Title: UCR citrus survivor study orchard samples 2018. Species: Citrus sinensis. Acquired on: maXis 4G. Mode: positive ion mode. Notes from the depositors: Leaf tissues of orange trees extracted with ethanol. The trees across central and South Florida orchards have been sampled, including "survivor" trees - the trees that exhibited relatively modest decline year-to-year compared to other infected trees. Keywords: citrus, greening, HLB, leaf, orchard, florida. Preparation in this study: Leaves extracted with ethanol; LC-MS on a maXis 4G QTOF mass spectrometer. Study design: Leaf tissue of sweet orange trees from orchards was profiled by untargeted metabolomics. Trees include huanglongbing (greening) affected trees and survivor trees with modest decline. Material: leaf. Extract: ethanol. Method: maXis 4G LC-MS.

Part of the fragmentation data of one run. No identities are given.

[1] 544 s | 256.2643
  88.0746 / 2
  100.0755 / 2
  102.0901 / 2
  144.1393 / 3
  161.0589 / 2
  172.0747 / 2
  173.0585 / 2
  177.0556 / 4
  189.0533 / 8
  201.0538 / 9
  202.0291 / 3
  205.0507 / 13
  213.0552 / 3
  215.0690 / 2
  215.1284 / 2
  216.0539 / 2
  217.0504 / 9
  226.0660 / 2
  227.0711 / 14
  229.0500 / 25
  231.0643 / 2
  231.1045 / 2
  239.2363 / 2
  241.0855 / 3
  243.0656 / 6
  244.0730 / 2
  252.1803 / 1
  256.2631 / 100

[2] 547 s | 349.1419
  86.0607 / 4
  90.9801 / 4
  103.0057 / 4
  104.0630 / 8
  123.1099 / 7
  168.0387 / 6
  179.0953 / 5
  180.1455 / 5
  202.0422 / 6
  221.0849 / 7
  230.8879 / 5
  231.2180 / 7
  233.0336 / 7
  272.0910 / 4
  275.0423 / 5
  276.7899 / 7
  277.1418 / 6
  299.1848 / 5
  300.9113 / 6
  325.6987 / 6
  331.2032 / 3
  341.2060 / 7
  346.0963 / 3
  347.1402 / 8
  349.1458 / 100

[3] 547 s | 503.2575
  83.0793 / 5
  89.0606 / 6
  92.0497 / 5
  95.0823 / 5
  135.1162 / 8
  157.1044 / 5
  158.9924 / 7
  229.0500 / 6
  247.1272 / 5
  259.0959 / 9
  273.1234 / 5
  289.1625 / 5
  293.1486 / 5
  347.1547 / 10
  352.4185 / 5
  364.1463 / 8
  391.2707 / 5
  397.2251 / 5
  416.3349 / 5
  434.2962 / 5
  435.1996 / 6
  449.1675 / 6
  457.2072 / 5
  500.3398 / 10
  500.3824 / 5
  501.2919 / 100
  501.3800 / 40
  503.2511 / 16

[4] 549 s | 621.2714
  143.0872 / 4
  169.1036 / 6
  263.1565 / 4
  388.1753 / 4
  406.2122 / 4
  416.1958 / 4
  420.1886 / 7
  420.2198 / 4
  431.2188 / 5
  432.1930 / 6
  433.2021 / 11
  435.2083 / 4
  445.1985 / 7
  445.2393 / 4
  446.2137 / 9
  447.2216 / 9
  459.1811 / 6
  461.1988 / 9
  489.3619 / 4
  519.2420 / 15
  521.2501 / 5
  547.2320 / 19
  548.2337 / 5
  549.2461 / 11
  550.2393 / 5
  577.2756 / 7
  593.2714 / 14
  621.2708 / 100

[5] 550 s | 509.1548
  85.0273 / 12
  89.0586 / 7
  99.0737 / 6
  107.0872 / 6
  113.1333 / 7
  122.1011 / 6
  192.1103 / 10
  209.1317 / 8
  213.0529 / 7
  224.9420 / 7
  229.1493 / 7
  251.0706 / 36
  252.0714 / 14
  255.1576 / 8
  269.1060 / 7
  273.0132 / 7
  281.0797 / 100
  282.0818 / 31
  299.0911 / 38
  300.0958 / 20
  313.1552 / 6
  360.4071 / 6
  401.1265 / 6
  460.7217 / 6
  467.3430 / 8
  506.3382 / 14
  507.3517 / 8
  507.4092 / 14

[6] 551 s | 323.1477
  81.0746 / 5
  83.0860 / 11
  131.0007 / 5
  155.0811 / 11
  171.0899 / 6
  177.0533 / 5
  183.0812 / 15
  189.0493 / 5
  203.0270 / 7
  230.0602 / 6
  232.1437 / 7
  239.0683 / 14
  241.0425 / 7
  241.0921 / 9
  243.0788 / 5
  254.0506 / 5
  255.0623 / 8
  263.0894 / 5
  271.1160 / 6
  281.0762 / 51
  282.0866 / 12
  285.1187 / 17
  297.1158 / 5
  299.0812 / 7
  300.0903 / 9
  321.1447 / 7
  321.2451 / 10
  323.1466 / 100

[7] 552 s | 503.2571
  109.1001 / 16
  135.1154 / 11
  173.0310 / 11
  181.0845 / 13
  182.9695 / 9
  185.1379 / 11
  215.1416 / 9
  227.0966 / 15
  228.0523 / 9
  249.2645 / 9
  283.1161 / 9
  287.2395 / 10
  311.3044 / 12
  348.1522 / 12
  364.1451 / 17
  365.1603 / 27
  415.6835 / 10
  436.1197 / 9
  442.3579 / 12
  445.2530 / 11
  446.2870 / 9
  468.6728 / 11
  483.3563 / 15
  484.3583 / 9
  500.3403 / 15
  501.2100 / 12
  501.3732 / 100
  503.2586 / 55

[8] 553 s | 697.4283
  112.9914 / 2
  133.0628 / 2
  281.1751 / 5
  295.1981 / 2
  313.2667 / 2
  314.2785 / 3
  331.1880 / 10
  332.1873 / 2
  333.2019 / 2
  349.1720 / 2
  366.1969 / 2
  367.1313 / 2
  367.1641 / 3
  367.2900 / 2
  369.2295 / 2
  387.2190 / 4
  389.2261 / 3
  390.2315 / 6
  397.3071 / 2
  442.1159 / 2
  519.4011 / 3
  520.4166 / 2
  571.4745 / 3
  652.1425 / 2
  694.4592 / 3
  695.3914 / 3
  695.4286 / 3
  697.4272 / 100

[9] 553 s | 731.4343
  121.1013 / 2
  149.1335 / 1
  243.0849 / 3
  251.0934 / 1
  269.1814 / 2
  295.1945 / 1
  313.2398 / 1
  331.2112 / 1
  335.1312 / 1
  335.2588 / 2
  369.1592 / 1
  403.1886 / 2
  405.3023 / 1
  421.7495 / 1
  450.2033 / 1
  450.2414 / 2
  450.7480 / 1
  453.2121 / 9
  519.2880 / 11
  520.3009 / 4
  521.2964 / 2
  619.8859 / 1
  699.5101 / 1
  713.3309 / 1
  727.4848 / 1
  728.4752 / 2
  729.3037 / 2
  731.4337 / 100

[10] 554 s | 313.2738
  81.0252 / 4
  83.0860 / 8
  85.0993 / 4
  93.0726 / 4
  95.0830 / 6
  103.0794 / 5
  109.0886 / 4
  115.0587 / 5
  123.0431 / 5
  130.9996 / 4
  168.0760 / 5
  181.0850 / 9
  209.0756 / 5
  225.0427 / 12
  237.2221 / 7
  248.9835 / 6
  257.0594 / 7
  257.2439 / 5
  258.0787 / 4
  278.2875 / 4
  284.0317 / 5
  296.9923 / 5
  299.0617 / 8
  300.0656 / 8
  301.0714 / 6
  303.0940 / 6
  311.1336 / 9
  313.2776 / 100

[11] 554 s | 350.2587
  95.0876 / 7
  109.1008 / 5
  112.0301 / 11
  131.0007 / 16
  143.0880 / 3
  147.0451 / 3
  149.0147 / 7
  171.1188 / 3
  179.0847 / 3
  223.0522 / 4
  229.0912 / 4
  231.1457 / 13
  239.2371 / 9
  246.9445 / 3
  257.1796 / 3
  276.2089 / 3
  281.0796 / 3
  295.1949 / 9
  308.1488 / 3
  313.1969 / 7
  313.2718 / 9
  313.9119 / 4
  322.2593 / 5
  331.2134 / 7
  332.2259 / 4
  334.0641 / 3
  334.1836 / 4
  350.2583 / 100

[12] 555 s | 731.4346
  81.0705 / 1
  97.0671 / 1
  149.1333 / 2
  181.0640 / 1
  183.1097 / 1
  195.1353 / 2
  235.1325 / 2
  261.2160 / 2
  313.2077 / 2
  335.1245 / 2
  335.2606 / 3
  403.1862 / 1
  404.1916 / 2
  420.2022 / 1
  450.2402 / 3
  450.7453 / 1
  453.2084 / 9
  454.2230 / 2
  455.2084 / 1
  471.3438 / 1
  519.2898 / 9
  520.2983 / 3
  544.2320 / 1
  569.4006 / 1
  642.2936 / 1
  728.4191 / 2
  729.4783 / 1
  731.4344 / 100

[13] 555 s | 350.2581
  83.0845 / 15
  133.0998 / 9
  149.1345 / 9
  155.0986 / 11
  156.0358 / 11
  167.0459 / 8
  176.0828 / 10
  179.1387 / 9
  192.9910 / 10
  193.1560 / 9
  214.9125 / 8
  215.0701 / 10
  223.0492 / 10
  229.0852 / 8
  231.1514 / 15
  234.1091 / 11
  244.2178 / 10
  283.0493 / 8
  285.1046 / 9
  292.1147 / 10
  293.1693 / 8
  310.3391 / 9
  313.2063 / 11
  313.2747 / 15
  330.1417 / 9
  331.2237 / 10
  348.3318 / 9
  350.2629 / 100

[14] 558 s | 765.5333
  90.0630 / 1
  119.0854 / 1
  157.0282 / 1
  173.0592 / 1
  211.0565 / 1
  243.1568 / 1
  275.2031 / 3
  281.0792 / 1
  306.2764 / 1
  309.0924 / 1
  317.1846 / 1
  323.1545 / 1
  330.2784 / 2
  331.2862 / 1
  349.1620 / 2
  352.2002 / 1
  425.2219 / 1
  441.1199 / 1
  481.3689 / 2
  509.3677 / 1
  572.9289 / 1
  579.0778 / 1
  597.2757 / 1
  734.8299 / 1
  755.2082 / 1
  763.4622 / 1
  763.5176 / 1
  765.5336 / 100

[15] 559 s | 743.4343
  79.0553 / 1
  81.0685 / 1
  95.0878 / 1
  119.0883 / 1
  127.0391 / 1
  171.1157 / 1
  243.0818 / 1
  247.1275 / 1
  248.1349 / 1
  263.0930 / 1
  299.1226 / 1
  308.2986 / 1
  335.2616 / 1
  465.2119 / 7
  466.2200 / 2
  467.2157 / 1
  499.2838 / 1
  519.2920 / 11
  520.2960 / 3
  525.2366 / 1
  581.3812 / 1
  677.4821 / 1
  739.4956 / 1
  740.4203 / 1
  740.9272 / 1
  741.4330 / 1
  743.4351 / 100

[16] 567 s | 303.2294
  92.0607 / 42
  95.0853 / 52
  107.0839 / 41
  111.1151 / 52
  115.0775 / 28
  137.1285 / 46
  139.0078 / 63
  153.0542 / 48
  163.0764 / 52
  170.0750 / 68
  175.1322 / 42
  198.2526 / 20
  201.0495 / 42
  202.8655 / 48
  203.1757 / 30
  225.1449 / 37
  227.1054 / 49
  241.1430 / 52
  251.0781 / 69
  257.1362 / 17
  262.0459 / 44
  264.0547 / 17
  277.1330 / 46
  281.0706 / 100
  287.0833 / 44
  290.6786 / 48
  301.1139 / 46

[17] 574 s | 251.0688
  123.0404 / 9
  190.0869 / 4
  225.0881 / 8
  227.0937 / 6
  233.0330 / 10
  251.0713 / 100

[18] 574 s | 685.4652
  134.1037 / 4
  169.0638 / 3
  183.1161 / 3
  198.1145 / 5
  213.1627 / 4
  259.0931 / 3
  276.1402 / 3
  316.2000 / 5
  333.2044 / 6
  335.2552 / 4
  351.2140 / 24
  352.2149 / 3
  371.2219 / 4
  389.2393 / 5
  407.2422 / 10
  508.2779 / 4
  557.4626 / 3
  558.4451 / 4
  563.8510 / 4
  570.3389 / 3
  645.2997 / 4
  646.3177 / 3
  681.4345 / 8
  682.4393 / 33
  682.5059 / 21
  683.2681 / 3
  683.4486 / 53
  685.4611 / 100

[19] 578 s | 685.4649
  93.0715 / 2
  159.1184 / 2
  181.0988 / 2
  331.1884 / 3
  332.1885 / 2
  333.2044 / 3
  335.2315 / 3
  335.2615 / 5
  351.2128 / 15
  352.2176 / 3
  367.1840 / 2
  373.2362 / 2
  398.1049 / 2
  407.2419 / 4
  408.2508 / 2
  529.3469 / 2
  623.2065 / 3
  645.3039 / 7
  681.4327 / 4
  682.3274 / 3
  682.4378 / 28
  682.5035 / 8
  683.2195 / 3
  683.2650 / 2
  683.3030 / 2
  683.4438 / 23
  683.4929 / 6
  685.4659 / 100

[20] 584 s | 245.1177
  95.0506 / 4
  115.0555 / 7
  118.0460 / 5
  131.0491 / 20
  133.0198 / 7
  159.0448 / 10
  169.0645 / 5
  173.0574 / 5
  174.0563 / 10
  177.0399 / 7
  182.0428 / 6
  185.1287 / 9
  186.1038 / 5
  188.0718 / 6
  189.0576 / 79
  190.0567 / 9
  201.0387 / 6
  201.1338 / 6
  210.0738 / 8
  211.0727 / 4
  213.0947 / 5
  214.0632 / 6
  215.0699 / 9
  217.8884 / 4
  221.0033 / 6
  227.1351 / 5
  228.0705 / 7
  245.1190 / 100

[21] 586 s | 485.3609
  135.1165 / 15
  181.0476 / 9
  196.0456 / 7
  203.1373 / 8
  209.0788 / 10
  219.1125 / 12
  227.0727 / 8
  229.0858 / 12
  232.9281 / 9
  237.1077 / 8
  239.0568 / 8
  255.1216 / 9
  258.1521 / 9
  259.0920 / 24
  260.0950 / 8
  271.1753 / 8
  301.0676 / 7
  309.1631 / 8
  311.2965 / 8
  327.2909 / 7
  365.1747 / 8
  376.3009 / 8
  379.1182 / 9
  380.2353 / 13
  429.3393 / 8
  441.1156 / 11
  482.4828 / 10
  485.3607 / 100

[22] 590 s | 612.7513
  471.1891 / 3
  483.1543 / 2
  510.2010 / 7
  511.2028 / 3
  524.2183 / 4
  527.2020 / 3
  533.2524 / 4
  539.2422 / 100
  539.5195 / 3
  540.2478 / 23
  541.2537 / 5
  571.1941 / 3
  583.2359 / 3
  593.2855 / 8
  594.2867 / 3

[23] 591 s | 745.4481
  98.1034 / 9
  113.0961 / 10
  147.0494 / 13
  212.1083 / 13
  265.0383 / 9
  281.2199 / 8
  293.1528 / 9
  304.0618 / 9
  308.3056 / 12
  313.2755 / 17
  320.2989 / 11
  378.2388 / 9
  403.1965 / 11
  465.2199 / 12
  485.3537 / 9
  489.3025 / 14
  507.3974 / 15
  560.2628 / 9
  569.4916 / 9
  574.5234 / 10
  617.6176 / 9
  621.4853 / 40
  644.3335 / 9
  689.3151 / 9
  742.3093 / 9
  743.3466 / 16
  743.5139 / 12
  745.4540 / 100

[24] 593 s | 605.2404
  81.0293 / 10
  133.0994 / 8
  171.0646 / 8
  175.1560 / 10
  197.1384 / 9
  203.1490 / 10
  222.1615 / 14
  226.1554 / 10
  342.1935 / 9
  345.2373 / 27
  349.1404 / 66
  350.1459 / 26
  399.1555 / 12
  427.1589 / 8
  442.1770 / 8
  454.1629 / 10
  499.1833 / 9
  499.2138 / 15
  501.2250 / 12
  502.3198 / 8
  529.2239 / 28
  530.2313 / 13
  531.1929 / 9
  555.1968 / 9
  573.2148 / 23
  603.2767 / 12
  603.4370 / 58
  605.2454 / 100

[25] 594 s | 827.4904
  81.0691 / 2
  107.0867 / 3
  121.0960 / 2
  138.0619 / 2
  184.0788 / 2
  217.1955 / 2
  236.1729 / 2
  291.1949 / 4
  331.1994 / 3
  371.1671 / 2
  438.2087 / 2
  451.1926 / 2
  487.4088 / 2
  507.2554 / 2
  519.2857 / 12
  520.3015 / 4
  540.1925 / 2
  549.1939 / 2
  549.2596 / 6
  626.4432 / 3
  659.2943 / 2
  665.4462 / 2
  666.1594 / 2
  666.4527 / 2
  674.2870 / 3
  823.4680 / 3
  823.5136 / 4
  827.4928 / 100

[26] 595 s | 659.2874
  81.0704 / 3
  91.0337 / 3
  121.1056 / 2
  145.1011 / 4
  181.1158 / 2
  245.0984 / 3
  257.2458 / 3
  279.1647 / 2
  295.1902 / 2
  331.2210 / 2
  351.2161 / 3
  393.1227 / 2
  403.1953 / 2
  413.3008 / 2
  422.3484 / 2
  422.7252 / 2
  424.2121 / 2
  440.1090 / 3
  494.7047 / 2
  496.7662 / 2
  612.2585 / 3
  621.3373 / 3
  638.2981 / 2
  656.3382 / 2
  656.3836 / 3
  657.2922 / 5
  657.3226 / 5
  659.2881 / 100

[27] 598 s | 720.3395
  211.0741 / 4
  229.1609 / 5
  417.1749 / 4
  432.1768 / 4
  460.2102 / 4
  461.2061 / 4
  474.1922 / 6
  475.1989 / 9
  517.2490 / 9
  518.2462 / 7
  530.2613 / 4
  532.2650 / 4
  533.2645 / 7
  545.2448 / 14
  546.2452 / 9
  560.2661 / 25
  561.2698 / 7
  590.2709 / 4
  618.3063 / 6
  632.2874 / 7
  633.3279 / 6
  646.2982 / 17
  660.3137 / 5
  661.2421 / 5
  661.3282 / 100
  662.3300 / 42
  663.3389 / 9
  720.3394 / 94

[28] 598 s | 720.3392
  137.0573 / 4
  259.0996 / 5
  271.0858 / 4
  459.2092 / 4
  460.1820 / 6
  462.2292 / 6
  474.1896 / 12
  475.1966 / 7
  488.2139 / 10
  489.2442 / 6
  517.2452 / 9
  518.2612 / 4
  532.2701 / 18
  545.2427 / 29
  547.2644 / 5
  560.2685 / 32
  562.2580 / 4
  590.2698 / 6
  605.3003 / 4
  618.2786 / 5
  618.3130 / 7
  632.3260 / 6
  634.3267 / 4
  646.3033 / 12
  661.3246 / 100
  662.3300 / 33
  663.3300 / 9
  720.3428 / 100

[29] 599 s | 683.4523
  117.0978 / 6
  147.0399 / 6
  163.1142 / 7
  183.0481 / 6
  223.2135 / 7
  229.0813 / 5
  295.1436 / 10
  315.1941 / 5
  331.1916 / 8
  335.1739 / 6
  348.1870 / 7
  349.2020 / 10
  351.2202 / 8
  371.2341 / 5
  387.2057 / 8
  389.0896 / 6
  389.2343 / 6
  405.2290 / 9
  434.0158 / 5
  499.2595 / 6
  557.4540 / 19
  558.4642 / 7
  631.7077 / 8
  650.2236 / 6
  680.4226 / 51
  681.3247 / 6
  681.4333 / 37
  683.4501 / 100

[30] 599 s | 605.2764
  349.1423 / 4
  415.1975 / 2
  416.1938 / 2
  429.2011 / 2
  430.2162 / 2
  431.2220 / 3
  444.1940 / 2
  444.2303 / 4
  445.2018 / 3
  445.2345 / 2
  458.2157 / 2
  459.2241 / 4
  460.2295 / 2
  472.2341 / 3
  473.2310 / 6
  474.2422 / 6
  475.2424 / 3
  487.2494 / 12
  488.2522 / 5
  504.2235 / 2
  505.2619 / 2
  515.2443 / 3
  518.2334 / 2
  531.2379 / 5
  532.2458 / 6
  533.2563 / 17
  534.2579 / 4
  605.2775 / 100

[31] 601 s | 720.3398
  181.0895 / 7
  331.1619 / 7
  433.1849 / 9
  446.1882 / 9
  460.2220 / 13
  461.1716 / 8
  461.2009 / 7
  472.1929 / 7
  517.2458 / 8
  532.2667 / 8
  545.2426 / 10
  546.2502 / 9
  546.2684 / 8
  560.2642 / 19
  561.2339 / 7
  576.2941 / 7
  632.3364 / 10
  633.3336 / 10
  634.3113 / 12
  646.3128 / 23
  661.3264 / 93
  662.3268 / 37
  663.3239 / 17
  674.2645 / 7
  717.5381 / 10
  718.4692 / 7
  718.5319 / 13
  720.3390 / 100

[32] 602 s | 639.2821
  93.0676 / 5
  121.0990 / 7
  335.2564 / 8
  365.2326 / 6
  421.1609 / 6
  421.2389 / 13
  422.2349 / 6
  423.2191 / 7
  424.2180 / 8
  436.1932 / 6
  437.2301 / 20
  438.2407 / 10
  449.2388 / 6
  458.2077 / 9
  465.2277 / 29
  466.2318 / 12
  493.2206 / 14
  494.2397 / 7
  495.2302 / 6
  523.2277 / 6
  566.2505 / 73
  567.2603 / 26
  576.2316 / 5
  577.2785 / 7
  625.4469 / 12
  636.2902 / 13
  637.2975 / 41
  639.2822 / 100

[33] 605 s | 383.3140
  81.0299 / 2
  125.0543 / 1
  170.0991 / 1
  173.1333 / 2
  175.0847 / 1
  182.1082 / 1
  201.0532 / 2
  207.0709 / 1
  209.0794 / 1
  218.1255 / 1
  218.2023 / 1
  219.1349 / 1
  223.0591 / 1
  229.0518 / 1
  257.0832 / 2
  259.1094 / 1
  261.2207 / 1
  271.0919 / 1
  309.1594 / 1
  313.1421 / 14
  314.1500 / 3
  355.1697 / 1
  357.9020 / 1
  362.7840 / 1
  371.1982 / 1
  381.1914 / 2
  381.2967 / 4
  383.3132 / 100

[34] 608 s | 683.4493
  137.1340 / 2
  305.1210 / 4
  307.1168 / 3
  317.2166 / 4
  331.1833 / 3
  332.1944 / 3
  335.2591 / 5
  349.1977 / 21
  351.2115 / 3
  405.2289 / 10
  482.1978 / 3
  540.2786 / 4
  553.3464 / 3
  557.4536 / 4
  558.4606 / 4
  582.2755 / 3
  599.2819 / 5
  624.2920 / 4
  635.2493 / 4
  635.2897 / 4
  636.2681 / 3
  641.3041 / 7
  642.3186 / 4
  663.4286 / 6
  680.4185 / 5
  681.3205 / 5
  681.4312 / 41
  683.4514 / 100

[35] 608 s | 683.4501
  95.0849 / 6
  133.0284 / 4
  153.0948 / 5
  232.1369 / 4
  313.1770 / 5
  331.1895 / 9
  347.1842 / 7
  349.1998 / 20
  350.1980 / 11
  373.2356 / 5
  387.2210 / 12
  388.2206 / 4
  411.2191 / 7
  459.2164 / 5
  511.2658 / 5
  512.2762 / 5
  526.3046 / 5
  558.4553 / 9
  607.2421 / 4
  635.2861 / 11
  636.2910 / 6
  641.3051 / 15
  663.4264 / 14
  680.4187 / 6
  681.2739 / 5
  681.3188 / 7
  681.4337 / 91
  683.4496 / 100

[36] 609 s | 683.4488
  331.1877 / 9
  349.1956 / 7
  367.2676 / 5
  397.1951 / 6
  405.2248 / 12
  437.1942 / 5
  512.2719 / 6
  513.2834 / 6
  535.2443 / 4
  539.2505 / 7
  547.2403 / 4
  557.4673 / 9
  575.2562 / 14
  576.2770 / 6
  581.2662 / 4
  583.3718 / 6
  613.3057 / 5
  629.3071 / 4
  635.2879 / 24
  636.2902 / 14
  641.3009 / 14
  642.3116 / 7
  650.2908 / 4
  663.4250 / 8
  680.4429 / 8
  681.3372 / 5
  681.4342 / 75
  683.4450 / 100

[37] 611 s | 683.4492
  183.0434 / 6
  349.1909 / 10
  387.1624 / 6
  407.2431 / 6
  454.1821 / 6
  459.2158 / 8
  460.2216 / 8
  474.2022 / 7
  476.1970 / 6
  488.2099 / 10
  507.2357 / 6
  519.2404 / 8
  531.2440 / 6
  534.2333 / 9
  557.4641 / 9
  575.2701 / 82
  576.2677 / 37
  577.2753 / 12
  599.2844 / 6
  603.2643 / 10
  604.2545 / 7
  635.2867 / 100
  636.2952 / 37
  637.2963 / 20
  641.2916 / 20
  681.3281 / 18
  681.4286 / 26
  683.4444 / 39

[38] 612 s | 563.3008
  85.0924 / 11
  95.0869 / 13
  99.0452 / 18
  111.1174 / 11
  113.0581 / 11
  119.0864 / 11
  157.0994 / 12
  215.0119 / 13
  235.1354 / 16
  253.0319 / 16
  285.0720 / 13
  312.0674 / 10
  323.1520 / 11
  332.1830 / 13
  373.3309 / 10
  399.2674 / 11
  404.1920 / 11
  405.2817 / 11
  417.1680 / 13
  421.0458 / 12
  446.1991 / 13
  450.3604 / 12
  464.2242 / 13
  474.2633 / 14
  548.4915 / 12
  560.4027 / 13
  561.3884 / 21
  563.3037 / 100

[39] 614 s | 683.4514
  93.0672 / 2
  131.0710 / 2
  229.0854 / 4
  239.9805 / 2
  263.0989 / 2
  287.1385 / 2
  295.0965 / 2
  311.1639 / 2
  317.2142 / 4
  323.1469 / 3
  329.1800 / 2
  335.2509 / 3
  349.1976 / 24
  350.1953 / 5
  351.2156 / 3
  381.3114 / 2
  405.2242 / 4
  423.2228 / 3
  440.1839 / 2
  445.3157 / 2
  500.2452 / 3
  557.4584 / 4
  558.4603 / 3
  613.3058 / 2
  642.2631 / 2
  681.3298 / 3
  681.4363 / 6
  683.4485 / 100

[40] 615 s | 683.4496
  95.0852 / 4
  109.1021 / 3
  173.1322 / 2
  229.0899 / 4
  249.2350 / 1
  260.0948 / 4
  293.9263 / 2
  335.2551 / 5
  336.2587 / 2
  341.2431 / 2
  349.1976 / 49
  350.2040 / 8
  351.2134 / 2
  355.1770 / 1
  378.7850 / 3
  382.3066 / 2
  405.2234 / 11
  406.2251 / 2
  415.2885 / 2
  431.0858 / 2
  501.8297 / 2
  553.2043 / 2
  555.3572 / 3
  569.3705 / 2
  681.3270 / 2
  681.4407 / 5
  681.4918 / 2
  683.4493 / 100

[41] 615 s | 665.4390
  81.0699 / 2
  229.0888 / 1
  315.1929 / 16
  316.1985 / 6
  317.2050 / 2
  333.1736 / 1
  371.2186 / 8
  372.2245 / 1
  373.2386 / 1
  405.1964 / 1
  411.1704 / 1
  412.1150 / 1
  430.2146 / 1
  458.2124 / 1
  459.2067 / 2
  473.1914 / 2
  476.2699 / 3
  485.2449 / 1
  487.2215 / 1
  573.2543 / 10
  574.2623 / 4
  601.2434 / 2
  647.2869 / 10
  648.2811 / 4
  650.2911 / 1
  663.4803 / 2
  663.5229 / 1
  665.4393 / 100

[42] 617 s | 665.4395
  95.0837 / 3
  109.0981 / 2
  195.0948 / 3
  229.0867 / 4
  311.1005 / 2
  315.1931 / 16
  316.1910 / 4
  334.1811 / 4
  371.2216 / 10
  373.2344 / 3
  463.2143 / 4
  476.2713 / 6
  486.2104 / 2
  487.2110 / 2
  499.2149 / 3
  500.1969 / 2
  517.2164 / 4
  518.2330 / 2
  573.2528 / 24
  574.2576 / 7
  575.2504 / 4
  601.2472 / 4
  602.2556 / 3
  647.2850 / 28
  648.2903 / 17
  663.3091 / 9
  663.5039 / 3
  665.4384 / 100

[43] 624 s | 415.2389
  81.0305 / 29
  85.0303 / 57
  98.9763 / 29
  107.0850 / 40
  117.0748 / 41
  126.1046 / 30
  127.1526 / 33
  133.0529 / 31
  135.1150 / 65
  143.1082 / 29
  151.0724 / 34
  164.1149 / 35
  164.9886 / 29
  193.0524 / 35
  193.0986 / 39
  197.0113 / 32
  202.0471 / 36
  256.0961 / 36
  299.0837 / 33
  317.1810 / 83
  324.0632 / 38
  325.2026 / 33
  333.1813 / 60
  406.2366 / 100
  407.7530 / 39
  412.2651 / 36
  412.3824 / 30
  415.2411 / 31

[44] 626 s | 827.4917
  115.0421 / 4
  123.0410 / 4
  133.1020 / 3
  184.0725 / 4
  184.0890 / 3
  185.1357 / 3
  206.1241 / 3
  261.2174 / 3
  291.2012 / 4
  313.2790 / 3
  331.1764 / 7
  383.2551 / 4
  425.3441 / 4
  427.7597 / 4
  503.3703 / 3
  519.2888 / 13
  520.2939 / 6
  531.2632 / 13
  549.2659 / 12
  591.3206 / 5
  591.5951 / 3
  685.5029 / 3
  729.4178 / 5
  730.4341 / 4
  809.4810 / 26
  810.4891 / 7
  817.4575 / 3
  827.4919 / 100

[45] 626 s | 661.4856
  81.0655 / 7
  82.0346 / 7
  109.1011 / 7
  117.0945 / 7
  123.0425 / 7
  123.0768 / 10
  146.1060 / 8
  157.1009 / 9
  175.1373 / 9
  229.0910 / 10
  277.1805 / 8
  291.2766 / 9
  315.1988 / 19
  349.2436 / 10
  371.2130 / 8
  373.2451 / 9
  403.1850 / 13
  409.7363 / 7
  425.3386 / 7
  473.2334 / 9
  523.2585 / 7
  584.2598 / 8
  587.7282 / 8
  658.2612 / 14
  658.2982 / 9
  659.2847 / 19
  659.4692 / 7
  661.4882 / 100

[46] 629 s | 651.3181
  235.1261 / 9
  327.1475 / 9
  425.3363 / 14
  433.2003 / 15
  446.2084 / 12
  447.2509 / 9
  461.2083 / 10
  462.1977 / 10
  475.2082 / 14
  476.2159 / 16
  477.2211 / 14
  503.2225 / 10
  504.2587 / 11
  516.2520 / 10
  521.2473 / 14
  531.2317 / 22
  532.2361 / 9
  549.2433 / 26
  559.2366 / 19
  560.2411 / 11
  575.2638 / 9
  577.2723 / 9
  605.2762 / 32
  606.2839 / 12
  649.2982 / 10
  649.3416 / 14
  649.4979 / 13
  651.3234 / 100

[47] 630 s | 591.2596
  407.2233 / 24
  421.2466 / 15
  431.1827 / 11
  433.2386 / 9
  434.2303 / 12
  435.2110 / 27
  445.2060 / 10
  447.2147 / 10
  452.2182 / 8
  460.2198 / 13
  461.1907 / 10
  461.2405 / 19
  465.2300 / 15
  477.2203 / 10
  515.2526 / 13
  517.2293 / 26
  518.2243 / 20
  523.3090 / 12
  533.2537 / 9
  549.2902 / 20
  551.3012 / 21
  563.2686 / 41
  564.2705 / 16
  566.2803 / 9
  577.2850 / 16
  588.4474 / 20
  589.4235 / 16
  591.2653 / 100

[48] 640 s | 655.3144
  177.0877 / 14
  313.1406 / 13
  340.1878 / 16
  420.2355 / 16
  425.2090 / 15
  440.2171 / 21
  447.2167 / 21
  448.2048 / 25
  463.2114 / 13
  477.2355 / 19
  482.2336 / 13
  492.2372 / 16
  495.2728 / 13
  511.2378 / 26
  511.2775 / 20
  565.2906 / 22
  576.2744 / 14
  577.2739 / 26
  578.2733 / 30
  611.3163 / 19
  612.2986 / 16
  613.2969 / 81
  614.3077 / 28
  615.3151 / 15
  651.3093 / 34
  652.3133 / 94
  653.2989 / 68
  655.3111 / 100

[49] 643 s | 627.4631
  93.0729 / 17
  109.1030 / 41
  145.1044 / 17
  149.1254 / 18
  176.9933 / 17
  181.1180 / 19
  195.1145 / 20
  225.0252 / 22
  243.1699 / 19
  335.2495 / 22
  351.2452 / 17
  367.3041 / 19
  437.1957 / 19
  451.2029 / 27
  452.2317 / 27
  461.2345 / 18
  483.2717 / 19
  525.2884 / 24
  553.2815 / 50
  554.2358 / 25
  554.2831 / 28
  581.2724 / 100
  582.2773 / 42
  583.2924 / 23
  609.4451 / 72
  624.2929 / 18
  625.4899 / 18
  627.4579 / 74

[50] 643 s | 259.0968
  161.0592 / 1
  171.0388 / 1
  171.0790 / 2
  173.0605 / 4
  174.0293 / 2
  177.0559 / 3
  187.0383 / 3
  189.0549 / 6
  190.0574 / 1
  199.0779 / 1
  201.0537 / 5
  202.0269 / 1
  203.0319 / 2
  203.0703 / 1
  205.0501 / 11
  206.0519 / 3
  213.0572 / 3
  216.0787 / 3
  217.0483 / 5
  217.0879 / 3
  227.0693 / 8
  229.0492 / 23
  230.0546 / 3
  231.1007 / 3
  241.0877 / 2
  243.0655 / 6
  244.0713 / 7
  259.0969 / 100

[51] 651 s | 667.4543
  87.0483 / 1
  109.0996 / 1
  122.1036 / 1
  148.9968 / 6
  173.0436 / 1
  175.1481 / 1
  206.1113 / 1
  269.1817 / 1
  315.1919 / 2
  333.1455 / 1
  333.2031 / 29
  334.2058 / 7
  335.2602 / 3
  336.2547 / 1
  389.2307 / 6
  390.2313 / 2
  411.1114 / 2
  439.2030 / 1
  471.3047 / 1
  477.2598 / 1
  521.2200 / 1
  543.3334 / 1
  543.3992 / 4
  581.3758 / 4
  664.4523 / 5
  664.9389 / 5
  665.4942 / 8
  667.4548 / 100
